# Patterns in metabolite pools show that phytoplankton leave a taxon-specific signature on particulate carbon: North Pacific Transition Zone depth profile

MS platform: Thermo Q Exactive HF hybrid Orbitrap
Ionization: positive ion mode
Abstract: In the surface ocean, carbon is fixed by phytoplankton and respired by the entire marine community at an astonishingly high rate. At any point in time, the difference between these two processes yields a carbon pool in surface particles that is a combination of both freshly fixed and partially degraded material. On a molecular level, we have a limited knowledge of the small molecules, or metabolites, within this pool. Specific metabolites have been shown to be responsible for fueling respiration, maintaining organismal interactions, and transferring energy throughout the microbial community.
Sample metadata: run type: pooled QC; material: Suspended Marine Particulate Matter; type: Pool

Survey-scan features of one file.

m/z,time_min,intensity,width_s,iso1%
154.097,19.18,3.0e4,114,-
213.094,19.23,3.2e4,8,-
115.060,19.29,3.9e4,6,-
139.028,19.29,3.5e4,11,-
115.050,19.29,3.4e4,45,-
160.097,19.30,4.6e4,8,-
344.929,19.33,4.3e4,13,-
274.959,19.36,3.2e4,10,-
95.049,19.38,5.2e4,22,-
183.035,19.38,3.3e4,17,-
399.911,19.38,3.2e4,15,-
256.263,19.38,3.1e4,56,-
126.077,19.39,2.9e4,55,-
166.082,19.41,3.1e4,9,-
88.051,19.42,3.3e4,21,-
184.057,19.44,4.4e4,21,-
456.884,19.46,3.6e4,59,-
113.060,19.46,3.4e4,45,-
442.869,19.47,8.7e4,117,-
545.939,19.47,2.9e4,54,-
396.005,19.47,2.8e4,10,-
116.082,19.50,3.4e4,67,-
99.092,19.50,2.8e4,107,-
528.353,19.52,3.0e4,34,-
159.016,19.53,3.1e4,25,-
63.058,19.53,3.0e4,17,-
181.051,19.55,4.0e4,55,-
280.999,19.55,3.9e4,170,-
227.472,19.55,2.8e4,9,-
322.847,19.56,5.5e4,92,-
135.102,19.58,4.5e4,256,-
307.956,19.58,3.5e4,10,-
129.077,19.58,2.8e4,82,-
95.049,19.59,5.0e4,11,-
167.050,19.59,4.3e4,11,-
128.071,19.59,3.2e4,311,-
138.091,19.59,3.0e4,63,-
279.159,19.61,4.5e4,77,-
128.093,19.61,3.3e4,46,-
142.098,19.61,3.0e4,35,-
